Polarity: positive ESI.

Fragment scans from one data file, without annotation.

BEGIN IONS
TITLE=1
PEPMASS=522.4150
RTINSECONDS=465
522.4150 100
END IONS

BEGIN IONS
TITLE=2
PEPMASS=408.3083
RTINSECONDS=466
408.3083 60
229.1992 10
228.1957 75
227.1832 13
226.1801 100
END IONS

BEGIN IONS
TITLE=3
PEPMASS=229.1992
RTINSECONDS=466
229.1991 14
228.1957 100
END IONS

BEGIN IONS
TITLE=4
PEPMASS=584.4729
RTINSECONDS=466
584.4728 100
END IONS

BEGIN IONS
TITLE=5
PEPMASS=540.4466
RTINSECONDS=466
540.4467 100
END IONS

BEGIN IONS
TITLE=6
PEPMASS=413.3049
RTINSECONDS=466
109.1012 100
END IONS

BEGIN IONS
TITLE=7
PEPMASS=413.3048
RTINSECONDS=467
395.2929 100
END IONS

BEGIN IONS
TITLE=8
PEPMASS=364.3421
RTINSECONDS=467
364.3421 100
END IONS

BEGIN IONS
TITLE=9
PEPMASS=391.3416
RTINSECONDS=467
391.3416 100
END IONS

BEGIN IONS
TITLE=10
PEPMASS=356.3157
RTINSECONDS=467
356.3158 100
END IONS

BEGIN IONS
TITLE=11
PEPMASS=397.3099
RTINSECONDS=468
397.3099 100
END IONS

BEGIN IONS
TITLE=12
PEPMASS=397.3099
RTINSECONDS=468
397.3114 91
81.0698 100
END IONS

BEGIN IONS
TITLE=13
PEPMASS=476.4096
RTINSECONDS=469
476.4095 100
END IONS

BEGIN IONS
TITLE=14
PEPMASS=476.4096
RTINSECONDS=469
476.3774 100
END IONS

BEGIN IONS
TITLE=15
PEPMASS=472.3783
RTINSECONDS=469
472.3781 100
END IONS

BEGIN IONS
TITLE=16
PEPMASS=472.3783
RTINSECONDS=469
437.3413 100
END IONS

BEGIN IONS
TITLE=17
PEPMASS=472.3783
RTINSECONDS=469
472.4027 100
END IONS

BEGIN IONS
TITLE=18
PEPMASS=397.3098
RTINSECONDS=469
397.3100 100
107.0854 7
END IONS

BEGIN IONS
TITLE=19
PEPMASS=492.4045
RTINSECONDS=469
474.3941 100
END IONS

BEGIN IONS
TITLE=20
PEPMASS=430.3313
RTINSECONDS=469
430.3314 100
END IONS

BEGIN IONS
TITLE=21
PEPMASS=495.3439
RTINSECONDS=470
495.4408 17
495.3453 100
END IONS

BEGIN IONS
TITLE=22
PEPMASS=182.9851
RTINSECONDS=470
182.9850 100
END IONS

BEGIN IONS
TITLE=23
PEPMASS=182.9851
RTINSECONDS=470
113.9637 100
56.9422 40
END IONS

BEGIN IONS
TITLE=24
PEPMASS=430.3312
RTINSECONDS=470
430.3312 100
413.3049 17
END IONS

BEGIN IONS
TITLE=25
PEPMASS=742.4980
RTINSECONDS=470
742.4926 100
684.4222 2
683.4186 25
560.4359 1
559.4327 17
162.9558 3
146.9818 5
95.0856 1
86.0965 7
END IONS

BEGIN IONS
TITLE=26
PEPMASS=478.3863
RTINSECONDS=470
478.3931 100
END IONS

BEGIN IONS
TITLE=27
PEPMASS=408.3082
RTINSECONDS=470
250.1780 91
221.1751 46
94.0263 38
81.0185 100
END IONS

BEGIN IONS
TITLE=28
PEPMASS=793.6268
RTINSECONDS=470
793.6266 100
791.6340 37
790.6298 78
END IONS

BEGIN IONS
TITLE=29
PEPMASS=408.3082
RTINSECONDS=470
408.3082 100
245.1939 6
244.1907 49
229.1992 12
228.1957 83
227.1832 5
226.1801 42
END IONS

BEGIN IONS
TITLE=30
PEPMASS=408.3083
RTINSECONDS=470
250.1779 100
221.1753 94
81.0185 72
END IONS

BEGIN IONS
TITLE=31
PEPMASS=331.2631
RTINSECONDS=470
331.2631 100
END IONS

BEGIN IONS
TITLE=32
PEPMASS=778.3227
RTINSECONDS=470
778.3229 100
690.2703 4
565.2810 5
551.2650 10
523.2735 3
507.2754 13
492.2518 6
448.2619 4
433.2393 4
419.2237 4
END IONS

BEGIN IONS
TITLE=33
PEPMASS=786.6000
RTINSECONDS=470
786.6000 100
END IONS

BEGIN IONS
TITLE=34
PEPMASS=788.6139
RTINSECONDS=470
788.6140 100
END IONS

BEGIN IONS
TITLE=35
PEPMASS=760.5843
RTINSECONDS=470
760.5844 100
END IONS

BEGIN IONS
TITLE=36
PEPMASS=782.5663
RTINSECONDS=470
782.5663 100
END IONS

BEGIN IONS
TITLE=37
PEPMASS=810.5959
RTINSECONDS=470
810.5959 43
808.5819 88
796.5811 13
791.6326 9
790.6266 20
789.6182 39
788.6140 100
784.5762 13
783.5693 28
782.5663 69
END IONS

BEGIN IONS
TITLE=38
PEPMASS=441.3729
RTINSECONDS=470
441.3778 100
423.3636 36
135.1169 39
121.1012 41
109.1012 68
107.0855 54
95.0855 76
93.0700 45
81.0699 76
69.0699 44
END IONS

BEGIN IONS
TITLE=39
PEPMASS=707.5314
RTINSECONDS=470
707.5322 100
186.0779 26
185.0768 34
184.0735 92
86.0964 9
END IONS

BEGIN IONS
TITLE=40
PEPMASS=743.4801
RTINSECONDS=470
743.4807 43
742.4769 100
END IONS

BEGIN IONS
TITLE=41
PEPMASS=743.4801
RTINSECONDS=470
743.4839 100
684.4109 26
603.5344 10
END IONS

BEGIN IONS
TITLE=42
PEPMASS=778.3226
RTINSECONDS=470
778.3228 100
566.2879 2
565.2814 1
551.2655 2
507.2752 3
END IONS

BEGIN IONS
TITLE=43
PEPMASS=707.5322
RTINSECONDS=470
705.5255 42
704.5222 100
END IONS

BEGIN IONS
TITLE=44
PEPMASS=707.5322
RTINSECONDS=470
707.5351 93
186.0778 19
185.0767 29
184.0734 100
124.9998 5
86.0964 9
END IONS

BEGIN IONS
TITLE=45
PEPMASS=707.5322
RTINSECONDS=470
707.5376 91
186.0779 14
185.0768 26
184.0734 100
86.0964 10
END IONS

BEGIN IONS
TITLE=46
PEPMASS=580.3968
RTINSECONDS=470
580.3969 18
439.3782 100
END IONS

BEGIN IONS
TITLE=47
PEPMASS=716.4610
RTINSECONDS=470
716.4626 100
657.3898 29
575.5035 8
162.9558 10
86.0964 8
END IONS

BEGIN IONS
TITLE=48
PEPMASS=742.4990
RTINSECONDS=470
742.4895 100
684.4186 2
683.4158 29
601.5208 1
560.4382 1
559.4326 15
162.9558 5
146.9819 5
95.0854 1
86.0964 8
END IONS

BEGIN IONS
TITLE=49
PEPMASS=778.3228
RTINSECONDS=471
778.3229 100
749.2825 1
719.3123 1
608.5675 1
582.2830 1
566.2886 2
565.2818 1
551.2651 2
507.2753 3
END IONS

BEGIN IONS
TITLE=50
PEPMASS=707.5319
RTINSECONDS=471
707.5359 96
186.0779 17
185.0769 26
184.0735 100
86.0965 9
END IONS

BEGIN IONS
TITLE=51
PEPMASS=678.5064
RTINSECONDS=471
678.5063 100
END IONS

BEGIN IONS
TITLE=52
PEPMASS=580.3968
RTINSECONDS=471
580.3960 18
439.3781 100
END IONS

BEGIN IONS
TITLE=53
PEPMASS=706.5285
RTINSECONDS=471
706.5284 10
704.5221 100
END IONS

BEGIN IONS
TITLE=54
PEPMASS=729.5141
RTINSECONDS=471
727.5073 43
726.5039 100
END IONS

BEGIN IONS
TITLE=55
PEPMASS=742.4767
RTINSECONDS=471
684.4169 7
683.4155 100
601.5184 7
559.4326 58
162.9558 18
146.9818 17
86.0964 30
END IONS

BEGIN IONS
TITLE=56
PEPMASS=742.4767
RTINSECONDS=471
742.4836 100
683.4094 27
601.5201 4
559.4319 8
162.9558 7
86.0964 7
END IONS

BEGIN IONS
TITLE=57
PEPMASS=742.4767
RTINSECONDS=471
742.4833 100
683.4088 30
601.5201 11
559.4307 8
162.9558 8
86.0964 9
END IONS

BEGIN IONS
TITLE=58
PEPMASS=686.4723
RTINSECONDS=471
686.4722 100
END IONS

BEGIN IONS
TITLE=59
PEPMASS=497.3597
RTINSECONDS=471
497.3584 100
END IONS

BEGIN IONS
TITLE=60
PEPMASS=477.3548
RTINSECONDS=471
477.3549 100
END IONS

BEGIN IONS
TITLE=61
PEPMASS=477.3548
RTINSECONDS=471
477.3457 100
END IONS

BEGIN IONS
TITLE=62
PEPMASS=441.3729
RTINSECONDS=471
441.3775 100
423.3645 20
109.1013 12
95.0855 10
END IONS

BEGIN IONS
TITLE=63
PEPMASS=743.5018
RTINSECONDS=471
743.5017 39
742.4983 100
END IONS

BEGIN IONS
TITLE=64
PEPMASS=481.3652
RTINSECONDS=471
481.3650 100
END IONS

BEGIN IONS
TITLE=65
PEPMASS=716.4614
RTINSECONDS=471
716.4629 100
657.3895 33
575.5021 7
162.9558 12
86.0964 11
END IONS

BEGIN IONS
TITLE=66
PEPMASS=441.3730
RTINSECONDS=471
441.3739 100
423.3645 48
END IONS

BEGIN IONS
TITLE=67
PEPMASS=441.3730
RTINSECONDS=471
441.3737 100
423.3650 34
END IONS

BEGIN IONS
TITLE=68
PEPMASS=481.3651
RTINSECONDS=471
481.3653 100
53.4853 5
END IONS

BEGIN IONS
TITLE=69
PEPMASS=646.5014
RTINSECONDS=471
646.5013 100
477.3339 66
END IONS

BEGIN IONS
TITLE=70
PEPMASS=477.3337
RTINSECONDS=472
477.3369 100
53.0372 4
END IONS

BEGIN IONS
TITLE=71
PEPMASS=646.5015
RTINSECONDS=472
646.5016 100
71.8341 5
END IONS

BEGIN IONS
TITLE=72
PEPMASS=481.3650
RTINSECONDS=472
481.3647 100
53.4852 5
END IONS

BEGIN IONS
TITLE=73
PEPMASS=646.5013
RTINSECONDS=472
646.5016 100
71.8341 5
END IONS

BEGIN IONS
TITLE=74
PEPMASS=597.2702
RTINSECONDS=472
597.2661 100
579.2603 23
537.2489 10
301.1188 8
299.1387 10
281.1284 16
255.1477 9
239.1180 15
213.1388 13
211.1230 15
END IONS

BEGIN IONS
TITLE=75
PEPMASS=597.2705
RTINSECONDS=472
597.2705 100
END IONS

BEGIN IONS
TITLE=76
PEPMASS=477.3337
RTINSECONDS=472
477.3547 45
477.3337 100
END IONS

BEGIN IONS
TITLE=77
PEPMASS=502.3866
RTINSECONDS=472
502.3863 100
55.8210 5
END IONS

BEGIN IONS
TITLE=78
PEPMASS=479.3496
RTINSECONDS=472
479.3496 68
477.3548 46
477.3336 100
END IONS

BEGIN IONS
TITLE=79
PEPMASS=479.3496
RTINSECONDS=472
479.3477 100
462.3938 12
178.1227 10
82.0651 11
END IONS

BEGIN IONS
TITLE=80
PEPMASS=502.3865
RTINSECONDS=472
502.3866 100
55.8210 5
END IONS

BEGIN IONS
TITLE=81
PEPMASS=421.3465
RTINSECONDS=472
421.3461 100
END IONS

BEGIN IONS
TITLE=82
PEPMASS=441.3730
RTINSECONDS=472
441.3756 100
END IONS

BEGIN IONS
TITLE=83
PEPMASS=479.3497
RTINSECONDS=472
479.3474 100
462.3941 19
178.1226 9
53.2612 4
END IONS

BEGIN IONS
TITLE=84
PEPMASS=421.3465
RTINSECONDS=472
421.3491 100
END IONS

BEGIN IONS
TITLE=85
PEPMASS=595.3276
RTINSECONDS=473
595.3277 50
557.1737 8
556.1739 23
555.1764 36
554.1756 71
482.4106 5
481.4077 30
480.4046 100
477.4125 7
476.4098 20
END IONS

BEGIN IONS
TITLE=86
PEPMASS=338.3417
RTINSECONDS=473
338.3418 100
END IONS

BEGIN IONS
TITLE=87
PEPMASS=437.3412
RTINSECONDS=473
437.3411 100
END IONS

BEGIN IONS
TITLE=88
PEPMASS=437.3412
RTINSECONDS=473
437.3459 100
419.3309 23
159.1171 6
149.0962 9
147.1171 7
137.0963 8
133.1012 7
121.1013 6
109.1012 18
107.0857 7
END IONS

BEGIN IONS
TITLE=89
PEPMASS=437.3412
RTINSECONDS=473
125.0961 100
END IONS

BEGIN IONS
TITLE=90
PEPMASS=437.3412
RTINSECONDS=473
149.0962 100
133.1013 37
119.0856 39
109.1012 81
107.0855 53
105.0698 45
95.0855 47
93.0700 50
81.0699 59
67.0543 42
END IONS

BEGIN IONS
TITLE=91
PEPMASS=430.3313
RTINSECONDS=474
166.0863 100
END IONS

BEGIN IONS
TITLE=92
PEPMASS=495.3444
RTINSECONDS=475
495.3444 100
END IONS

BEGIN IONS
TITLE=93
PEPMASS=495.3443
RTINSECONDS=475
495.3431 100
END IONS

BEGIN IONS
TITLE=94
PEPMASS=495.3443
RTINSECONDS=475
495.3470 100
END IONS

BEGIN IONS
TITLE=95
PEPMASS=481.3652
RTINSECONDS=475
481.3652 100
479.3509 54
END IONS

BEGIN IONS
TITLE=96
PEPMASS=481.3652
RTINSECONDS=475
481.3657 100
END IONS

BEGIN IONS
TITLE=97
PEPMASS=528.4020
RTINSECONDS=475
528.4023 100
58.7117 5
END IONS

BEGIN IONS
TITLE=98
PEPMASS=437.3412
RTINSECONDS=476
437.3442 66
149.0961 61
119.0855 66
109.1011 84
107.0855 97
105.0698 63
95.0855 76
93.0698 83
81.0698 100
67.0542 59
END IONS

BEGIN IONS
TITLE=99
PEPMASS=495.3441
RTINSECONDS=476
495.4396 17
495.3451 100
END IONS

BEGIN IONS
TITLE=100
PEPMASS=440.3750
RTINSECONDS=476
138.0913 100
94.0651 63
END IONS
